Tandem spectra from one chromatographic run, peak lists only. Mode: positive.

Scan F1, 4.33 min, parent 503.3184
{"mz": 127.110, "int": 7.0}
{"mz": 150.009, "int": 8.2}
{"mz": 184.005, "int": 8.5}
{"mz": 189.171, "int": 7.9}
{"mz": 228.909, "int": 6.7}
{"mz": 242.936, "int": 7.6}
{"mz": 317.987, "int": 7.9}
{"mz": 370.088, "int": 9.7}
{"mz": 380.201, "int": 7.0}
{"mz": 411.250, "int": 12.7}
{"mz": 413.253, "int": 8.5}
{"mz": 435.120, "int": 7.9}
{"mz": 455.536, "int": 7.3}
{"mz": 459.014, "int": 12.4}
{"mz": 471.547, "int": 9.1}
{"mz": 480.100, "int": 9.1}
{"mz": 483.384, "int": 8.8}
{"mz": 503.320, "int": 100.0}

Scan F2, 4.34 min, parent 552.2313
{"mz": 218.952, "int": 11.3}
{"mz": 255.094, "int": 9.9}
{"mz": 395.227, "int": 23.6}
{"mz": 396.221, "int": 8.8}
{"mz": 399.141, "int": 9.0}
{"mz": 411.211, "int": 9.2}
{"mz": 413.235, "int": 28.1}
{"mz": 414.246, "int": 30.2}
{"mz": 431.244, "int": 18.5}
{"mz": 433.152, "int": 8.8}
{"mz": 449.259, "int": 19.6}
{"mz": 493.198, "int": 39.9}
{"mz": 511.203, "int": 51.4}
{"mz": 512.198, "int": 9.0}
{"mz": 513.210, "int": 15.5}
{"mz": 529.211, "int": 100.0}
{"mz": 530.216, "int": 32.0}
{"mz": 549.398, "int": 11.9}

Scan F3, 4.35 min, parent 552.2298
{"mz": 161.135, "int": 4.6}
{"mz": 251.100, "int": 4.1}
{"mz": 337.113, "int": 4.1}
{"mz": 371.095, "int": 7.2}
{"mz": 395.217, "int": 13.2}
{"mz": 413.237, "int": 37.9}
{"mz": 414.239, "int": 13.2}
{"mz": 431.244, "int": 16.3}
{"mz": 432.249, "int": 4.9}
{"mz": 450.273, "int": 3.9}
{"mz": 493.199, "int": 22.6}
{"mz": 494.197, "int": 7.7}
{"mz": 511.199, "int": 22.8}
{"mz": 512.210, "int": 12.6}
{"mz": 529.133, "int": 5.9}
{"mz": 529.216, "int": 100.0}
{"mz": 530.223, "int": 16.6}
{"mz": 549.403, "int": 4.1}

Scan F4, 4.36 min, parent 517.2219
{"mz": 142.938, "int": 100.0}
{"mz": 163.069, "int": 8.3}
{"mz": 177.133, "int": 12.6}
{"mz": 185.084, "int": 8.0}
{"mz": 203.180, "int": 9.5}
{"mz": 208.037, "int": 10.9}
{"mz": 223.108, "int": 8.3}
{"mz": 243.091, "int": 7.5}
{"mz": 357.278, "int": 15.2}
{"mz": 423.074, "int": 8.0}
{"mz": 435.210, "int": 8.6}
{"mz": 453.004, "int": 8.6}
{"mz": 471.143, "int": 7.5}
{"mz": 472.082, "int": 7.5}
{"mz": 475.013, "int": 8.6}
{"mz": 502.386, "int": 8.9}
{"mz": 507.802, "int": 8.3}
{"mz": 517.221, "int": 85.9}

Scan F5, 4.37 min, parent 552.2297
{"mz": 133.098, "int": 7.1}
{"mz": 136.924, "int": 6.1}
{"mz": 215.191, "int": 6.7}
{"mz": 253.080, "int": 8.1}
{"mz": 395.219, "int": 11.9}
{"mz": 413.238, "int": 64.0}
{"mz": 414.235, "int": 7.4}
{"mz": 415.235, "int": 6.1}
{"mz": 431.248, "int": 29.4}
{"mz": 432.251, "int": 12.3}
{"mz": 493.189, "int": 22.0}
{"mz": 494.188, "int": 6.3}
{"mz": 511.202, "int": 31.4}
{"mz": 512.208, "int": 13.7}
{"mz": 513.220, "int": 9.3}
{"mz": 529.214, "int": 100.0}
{"mz": 530.214, "int": 22.3}
{"mz": 531.230, "int": 17.1}

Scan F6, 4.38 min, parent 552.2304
{"mz": 175.149, "int": 5.0}
{"mz": 269.101, "int": 4.4}
{"mz": 319.157, "int": 4.2}
{"mz": 395.229, "int": 16.8}
{"mz": 413.184, "int": 4.3}
{"mz": 413.241, "int": 26.0}
{"mz": 414.241, "int": 5.5}
{"mz": 431.249, "int": 15.4}
{"mz": 432.241, "int": 4.3}
{"mz": 493.195, "int": 13.4}
{"mz": 494.193, "int": 11.5}
{"mz": 511.205, "int": 22.8}
{"mz": 512.207, "int": 6.7}
{"mz": 529.217, "int": 100.0}
{"mz": 530.211, "int": 23.3}
{"mz": 531.211, "int": 11.1}
{"mz": 549.288, "int": 3.9}
{"mz": 552.227, "int": 4.7}

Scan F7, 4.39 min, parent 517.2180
{"mz": 80.054, "int": 8.2}
{"mz": 142.938, "int": 100.0}
{"mz": 147.086, "int": 5.2}
{"mz": 181.125, "int": 7.8}
{"mz": 192.898, "int": 6.9}
{"mz": 192.945, "int": 5.8}
{"mz": 255.014, "int": 7.8}
{"mz": 300.085, "int": 7.5}
{"mz": 351.042, "int": 8.2}
{"mz": 371.939, "int": 7.8}
{"mz": 417.338, "int": 6.0}
{"mz": 424.117, "int": 7.3}
{"mz": 438.331, "int": 7.1}
{"mz": 438.875, "int": 6.5}
{"mz": 455.228, "int": 5.8}
{"mz": 461.027, "int": 5.4}
{"mz": 483.198, "int": 5.6}
{"mz": 517.226, "int": 31.2}

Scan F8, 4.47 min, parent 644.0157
{"mz": 147.036, "int": 7.6}
{"mz": 169.044, "int": 11.6}
{"mz": 204.109, "int": 8.3}
{"mz": 239.105, "int": 7.3}
{"mz": 268.961, "int": 8.0}
{"mz": 272.150, "int": 9.8}
{"mz": 348.113, "int": 7.3}
{"mz": 353.018, "int": 7.6}
{"mz": 413.184, "int": 10.1}
{"mz": 456.890, "int": 8.9}
{"mz": 499.794, "int": 9.2}
{"mz": 501.356, "int": 8.3}
{"mz": 529.213, "int": 8.3}
{"mz": 530.005, "int": 9.8}
{"mz": 582.166, "int": 8.9}
{"mz": 627.628, "int": 8.9}
{"mz": 642.124, "int": 9.5}
{"mz": 644.011, "int": 100.0}

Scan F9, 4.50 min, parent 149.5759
{"mz": 88.952, "int": 24.3}
{"mz": 105.034, "int": 100.0}
{"mz": 109.092, "int": 20.6}
{"mz": 112.990, "int": 15.0}
{"mz": 121.026, "int": 22.4}
{"mz": 128.020, "int": 27.1}
{"mz": 146.040, "int": 22.4}

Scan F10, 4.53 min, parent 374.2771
{"mz": 145.101, "int": 6.9}
{"mz": 147.118, "int": 3.6}
{"mz": 159.117, "int": 6.7}
{"mz": 171.117, "int": 3.4}
{"mz": 185.133, "int": 5.3}
{"mz": 199.148, "int": 6.4}
{"mz": 213.163, "int": 6.9}
{"mz": 227.180, "int": 5.5}
{"mz": 239.180, "int": 10.9}
{"mz": 245.154, "int": 9.2}
{"mz": 254.203, "int": 7.4}
{"mz": 273.184, "int": 4.5}
{"mz": 319.240, "int": 3.8}
{"mz": 337.253, "int": 6.0}
{"mz": 355.263, "int": 100.0}
{"mz": 356.268, "int": 33.1}
{"mz": 357.270, "int": 5.4}
{"mz": 374.279, "int": 9.8}

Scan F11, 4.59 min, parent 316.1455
{"mz": 105.033, "int": 9.2}
{"mz": 120.083, "int": 3.4}
{"mz": 149.059, "int": 100.0}
{"mz": 150.061, "int": 16.2}
{"mz": 166.084, "int": 2.3}
{"mz": 174.011, "int": 2.5}
{"mz": 180.105, "int": 10.6}
{"mz": 188.058, "int": 2.5}
{"mz": 232.908, "int": 2.4}
{"mz": 240.050, "int": 6.1}
{"mz": 241.080, "int": 3.4}
{"mz": 242.071, "int": 2.7}
{"mz": 247.939, "int": 2.6}
{"mz": 272.072, "int": 2.4}
{"mz": 281.231, "int": 2.7}
{"mz": 301.160, "int": 2.4}
{"mz": 306.688, "int": 2.8}
{"mz": 308.136, "int": 2.5}

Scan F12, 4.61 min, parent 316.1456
{"mz": 77.037, "int": 3.2}
{"mz": 105.033, "int": 10.4}
{"mz": 121.064, "int": 3.0}
{"mz": 136.120, "int": 3.7}
{"mz": 137.058, "int": 2.9}
{"mz": 147.074, "int": 3.9}
{"mz": 149.059, "int": 100.0}
{"mz": 150.065, "int": 11.4}
{"mz": 180.067, "int": 3.2}
{"mz": 180.103, "int": 6.1}
{"mz": 204.029, "int": 2.8}
{"mz": 258.063, "int": 5.7}
{"mz": 263.965, "int": 2.9}
{"mz": 270.205, "int": 3.2}
{"mz": 288.172, "int": 3.8}
{"mz": 291.173, "int": 2.9}
{"mz": 295.031, "int": 3.3}
{"mz": 303.164, "int": 7.3}

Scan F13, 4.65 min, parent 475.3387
{"mz": 138.063, "int": 5.8}
{"mz": 177.111, "int": 6.3}
{"mz": 235.208, "int": 6.0}
{"mz": 276.202, "int": 7.7}
{"mz": 278.133, "int": 9.3}
{"mz": 282.001, "int": 7.2}
{"mz": 303.172, "int": 6.5}
{"mz": 321.072, "int": 7.2}
{"mz": 346.124, "int": 6.7}
{"mz": 357.280, "int": 10.7}
{"mz": 389.229, "int": 6.3}
{"mz": 413.868, "int": 9.5}
{"mz": 426.227, "int": 6.0}
{"mz": 430.074, "int": 6.0}
{"mz": 468.294, "int": 7.7}
{"mz": 472.300, "int": 69.8}
{"mz": 473.308, "int": 54.5}
{"mz": 475.337, "int": 100.0}

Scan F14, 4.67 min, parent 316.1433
{"mz": 99.042, "int": 2.9}
{"mz": 105.035, "int": 6.2}
{"mz": 107.082, "int": 3.3}
{"mz": 109.105, "int": 3.1}
{"mz": 124.055, "int": 3.1}
{"mz": 147.050, "int": 4.4}
{"mz": 149.059, "int": 100.0}
{"mz": 150.062, "int": 17.1}
{"mz": 150.085, "int": 3.7}
{"mz": 178.055, "int": 3.4}
{"mz": 180.099, "int": 17.0}
{"mz": 192.880, "int": 3.4}
{"mz": 229.080, "int": 3.1}
{"mz": 240.056, "int": 5.3}
{"mz": 255.165, "int": 2.9}
{"mz": 257.126, "int": 3.3}
{"mz": 258.065, "int": 5.7}
{"mz": 303.168, "int": 4.3}

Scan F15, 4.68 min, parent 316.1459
{"mz": 105.034, "int": 21.2}
{"mz": 121.086, "int": 7.3}
{"mz": 149.059, "int": 100.0}
{"mz": 150.064, "int": 8.1}
{"mz": 152.061, "int": 3.6}
{"mz": 172.031, "int": 4.6}
{"mz": 175.150, "int": 4.4}
{"mz": 180.102, "int": 27.1}
{"mz": 181.103, "int": 5.7}
{"mz": 182.049, "int": 4.3}
{"mz": 213.113, "int": 4.0}
{"mz": 240.060, "int": 11.9}
{"mz": 244.071, "int": 3.8}
{"mz": 257.919, "int": 4.4}
{"mz": 263.237, "int": 3.8}
{"mz": 269.197, "int": 4.6}
{"mz": 270.075, "int": 4.9}
{"mz": 281.217, "int": 5.1}

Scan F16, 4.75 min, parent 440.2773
{"mz": 86.092, "int": 8.4}
{"mz": 104.115, "int": 10.1}
{"mz": 145.103, "int": 7.9}
{"mz": 147.115, "int": 7.3}
{"mz": 155.016, "int": 10.1}
{"mz": 174.915, "int": 8.1}
{"mz": 184.070, "int": 14.3}
{"mz": 185.018, "int": 7.6}
{"mz": 246.070, "int": 11.0}
{"mz": 314.012, "int": 7.3}
{"mz": 314.949, "int": 13.2}
{"mz": 357.259, "int": 7.3}
{"mz": 369.437, "int": 9.0}
{"mz": 393.137, "int": 7.0}
{"mz": 406.040, "int": 10.1}
{"mz": 420.050, "int": 7.3}
{"mz": 429.051, "int": 8.7}
{"mz": 440.279, "int": 100.0}

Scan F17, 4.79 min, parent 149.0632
{"mz": 105.033, "int": 38.4}
{"mz": 132.004, "int": 3.7}
{"mz": 149.060, "int": 100.0}

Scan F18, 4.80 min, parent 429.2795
{"mz": 84.961, "int": 8.0}
{"mz": 116.071, "int": 10.7}
{"mz": 120.089, "int": 8.0}
{"mz": 135.123, "int": 13.6}
{"mz": 155.074, "int": 8.6}
{"mz": 178.010, "int": 9.5}
{"mz": 208.078, "int": 8.6}
{"mz": 274.961, "int": 9.5}
{"mz": 302.964, "int": 8.3}
{"mz": 337.673, "int": 11.3}
{"mz": 354.662, "int": 10.7}
{"mz": 359.953, "int": 7.7}
{"mz": 387.231, "int": 13.6}
{"mz": 388.051, "int": 9.2}
{"mz": 407.062, "int": 11.3}
{"mz": 419.253, "int": 8.9}
{"mz": 427.291, "int": 8.0}
{"mz": 429.280, "int": 100.0}

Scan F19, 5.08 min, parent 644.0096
{"mz": 119.018, "int": 8.8}
{"mz": 147.118, "int": 7.6}
{"mz": 185.058, "int": 7.9}
{"mz": 185.100, "int": 9.7}
{"mz": 240.062, "int": 8.8}
{"mz": 250.006, "int": 8.2}
{"mz": 295.997, "int": 9.7}
{"mz": 303.252, "int": 8.5}
{"mz": 314.882, "int": 8.2}
{"mz": 337.103, "int": 14.6}
{"mz": 368.750, "int": 11.2}
{"mz": 426.280, "int": 8.8}
{"mz": 465.259, "int": 8.5}
{"mz": 472.214, "int": 7.9}
{"mz": 501.213, "int": 8.2}
{"mz": 555.213, "int": 8.2}
{"mz": 601.004, "int": 10.3}
{"mz": 644.009, "int": 100.0}

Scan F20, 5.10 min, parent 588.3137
{"mz": 89.077, "int": 8.8}
{"mz": 97.031, "int": 12.7}
{"mz": 175.015, "int": 10.0}
{"mz": 188.095, "int": 11.2}
{"mz": 285.247, "int": 12.7}
{"mz": 290.272, "int": 11.8}
{"mz": 336.671, "int": 9.7}
{"mz": 343.170, "int": 100.0}
{"mz": 344.180, "int": 10.6}
{"mz": 466.252, "int": 9.1}
{"mz": 504.274, "int": 26.3}
{"mz": 517.282, "int": 11.2}
{"mz": 534.299, "int": 10.9}
{"mz": 571.304, "int": 9.4}
{"mz": 585.083, "int": 9.4}
{"mz": 586.048, "int": 19.9}
{"mz": 586.338, "int": 13.3}
{"mz": 588.322, "int": 26.0}

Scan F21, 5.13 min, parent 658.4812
{"mz": 117.091, "int": 81.2}
{"mz": 171.113, "int": 7.7}
{"mz": 175.135, "int": 100.0}
{"mz": 176.140, "int": 15.1}
{"mz": 199.054, "int": 9.0}
{"mz": 212.041, "int": 7.4}
{"mz": 233.174, "int": 34.7}
{"mz": 234.181, "int": 8.0}
{"mz": 291.063, "int": 8.2}
{"mz": 291.219, "int": 11.4}
{"mz": 299.933, "int": 8.8}
{"mz": 349.261, "int": 12.5}
{"mz": 393.102, "int": 19.1}
{"mz": 544.920, "int": 7.4}
{"mz": 561.294, "int": 8.0}
{"mz": 613.329, "int": 8.2}
{"mz": 636.330, "int": 10.6}
{"mz": 658.482, "int": 17.0}

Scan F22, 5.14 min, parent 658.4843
{"mz": 99.083, "int": 7.3}
{"mz": 101.094, "int": 9.7}
{"mz": 115.081, "int": 7.3}
{"mz": 117.092, "int": 100.0}
{"mz": 168.040, "int": 7.3}
{"mz": 175.110, "int": 13.1}
{"mz": 175.133, "int": 78.4}
{"mz": 176.133, "int": 10.4}
{"mz": 233.174, "int": 41.7}
{"mz": 237.093, "int": 8.7}
{"mz": 269.227, "int": 7.8}
{"mz": 291.225, "int": 17.0}
{"mz": 326.906, "int": 11.2}
{"mz": 349.265, "int": 14.6}
{"mz": 407.306, "int": 10.7}
{"mz": 425.313, "int": 13.8}
{"mz": 541.278, "int": 8.0}
{"mz": 654.331, "int": 11.7}

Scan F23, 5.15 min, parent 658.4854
{"mz": 117.093, "int": 100.0}
{"mz": 175.108, "int": 13.2}
{"mz": 175.134, "int": 64.4}
{"mz": 189.014, "int": 9.4}
{"mz": 201.114, "int": 8.1}
{"mz": 233.170, "int": 27.7}
{"mz": 234.175, "int": 12.0}
{"mz": 291.224, "int": 18.3}
{"mz": 311.257, "int": 7.9}
{"mz": 349.262, "int": 14.8}
{"mz": 364.117, "int": 7.9}
{"mz": 380.378, "int": 10.7}
{"mz": 395.264, "int": 8.6}
{"mz": 443.191, "int": 8.6}
{"mz": 603.259, "int": 9.4}
{"mz": 624.035, "int": 8.1}
{"mz": 631.319, "int": 8.6}
{"mz": 658.483, "int": 19.3}

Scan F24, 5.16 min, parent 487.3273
{"mz": 130.085, "int": 6.1}
{"mz": 162.114, "int": 21.9}
{"mz": 215.028, "int": 6.1}
{"mz": 300.263, "int": 7.2}
{"mz": 335.186, "int": 7.2}
{"mz": 357.281, "int": 6.3}
{"mz": 368.199, "int": 7.4}
{"mz": 371.956, "int": 7.0}
{"mz": 393.226, "int": 6.1}
{"mz": 395.185, "int": 5.9}
{"mz": 411.188, "int": 9.2}
{"mz": 437.257, "int": 6.1}
{"mz": 444.226, "int": 6.8}
{"mz": 447.210, "int": 7.0}
{"mz": 464.697, "int": 6.8}
{"mz": 484.314, "int": 8.2}
{"mz": 485.276, "int": 7.8}
{"mz": 487.326, "int": 100.0}

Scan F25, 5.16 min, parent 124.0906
{"mz": 96.043, "int": 5.2}
{"mz": 102.970, "int": 3.9}
{"mz": 124.087, "int": 100.0}

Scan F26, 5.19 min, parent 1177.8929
{"mz": 175.150, "int": 1.9}
{"mz": 189.165, "int": 1.3}
{"mz": 195.139, "int": 1.9}
{"mz": 215.182, "int": 2.0}
{"mz": 243.213, "int": 1.6}
{"mz": 275.202, "int": 2.2}
{"mz": 339.270, "int": 3.5}
{"mz": 357.281, "int": 100.0}
{"mz": 358.285, "int": 24.8}
{"mz": 359.289, "int": 3.3}
{"mz": 375.292, "int": 11.2}
{"mz": 376.296, "int": 2.7}
{"mz": 393.303, "int": 1.8}
{"mz": 749.577, "int": 1.6}
{"mz": 767.585, "int": 1.5}
{"mz": 785.598, "int": 30.5}
{"mz": 786.601, "int": 15.7}
{"mz": 787.604, "int": 4.6}

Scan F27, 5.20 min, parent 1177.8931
{"mz": 149.136, "int": 1.9}
{"mz": 201.164, "int": 2.1}
{"mz": 215.182, "int": 2.8}
{"mz": 275.204, "int": 3.6}
{"mz": 321.256, "int": 1.8}
{"mz": 339.271, "int": 2.6}
{"mz": 357.282, "int": 100.0}
{"mz": 358.286, "int": 27.2}
{"mz": 359.292, "int": 2.1}
{"mz": 375.293, "int": 11.5}
{"mz": 376.300, "int": 2.5}
{"mz": 393.303, "int": 3.4}
{"mz": 749.581, "int": 2.2}
{"mz": 767.586, "int": 2.1}
{"mz": 785.490, "int": 2.0}
{"mz": 785.599, "int": 34.3}
{"mz": 786.599, "int": 16.1}
{"mz": 787.600, "int": 6.0}

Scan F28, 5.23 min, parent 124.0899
{"mz": 76.012, "int": 3.2}
{"mz": 84.045, "int": 3.2}
{"mz": 107.062, "int": 3.9}
{"mz": 124.088, "int": 100.0}

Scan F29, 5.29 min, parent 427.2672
{"mz": 85.100, "int": 4.2}
{"mz": 211.208, "int": 4.3}
{"mz": 216.065, "int": 19.7}
{"mz": 246.932, "int": 4.2}
{"mz": 254.246, "int": 12.0}
{"mz": 255.051, "int": 4.3}
{"mz": 285.246, "int": 100.0}
{"mz": 286.245, "int": 20.5}
{"mz": 313.188, "int": 4.3}
{"mz": 358.282, "int": 4.4}
{"mz": 365.210, "int": 10.8}
{"mz": 366.205, "int": 4.7}
{"mz": 384.092, "int": 6.5}
{"mz": 408.255, "int": 26.8}
{"mz": 409.258, "int": 5.2}
{"mz": 410.761, "int": 4.6}
{"mz": 419.158, "int": 4.0}
{"mz": 427.263, "int": 13.7}

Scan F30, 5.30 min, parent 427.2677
{"mz": 105.075, "int": 3.3}
{"mz": 124.017, "int": 4.1}
{"mz": 211.205, "int": 3.3}
{"mz": 213.155, "int": 3.4}
{"mz": 224.944, "int": 3.6}
{"mz": 254.252, "int": 8.2}
{"mz": 255.251, "int": 3.2}
{"mz": 285.198, "int": 4.2}
{"mz": 285.244, "int": 100.0}
{"mz": 286.245, "int": 23.5}
{"mz": 287.248, "int": 3.5}
{"mz": 296.160, "int": 5.8}
{"mz": 362.064, "int": 3.3}
{"mz": 365.194, "int": 5.4}
{"mz": 408.251, "int": 23.9}
{"mz": 409.266, "int": 7.7}
{"mz": 412.367, "int": 4.2}
{"mz": 427.268, "int": 12.5}

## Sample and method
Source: Homo sapiens
Instrument: impact
Preparation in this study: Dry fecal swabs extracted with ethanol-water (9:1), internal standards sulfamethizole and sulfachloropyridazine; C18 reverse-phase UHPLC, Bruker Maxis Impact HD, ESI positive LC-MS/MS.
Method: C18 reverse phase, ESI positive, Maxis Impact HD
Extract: ethanol-water (9:1)
Material: feces
Time: day 18
Clinical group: healthy
Study: Malawi Legume Study
Tags: Stool, metabolomics
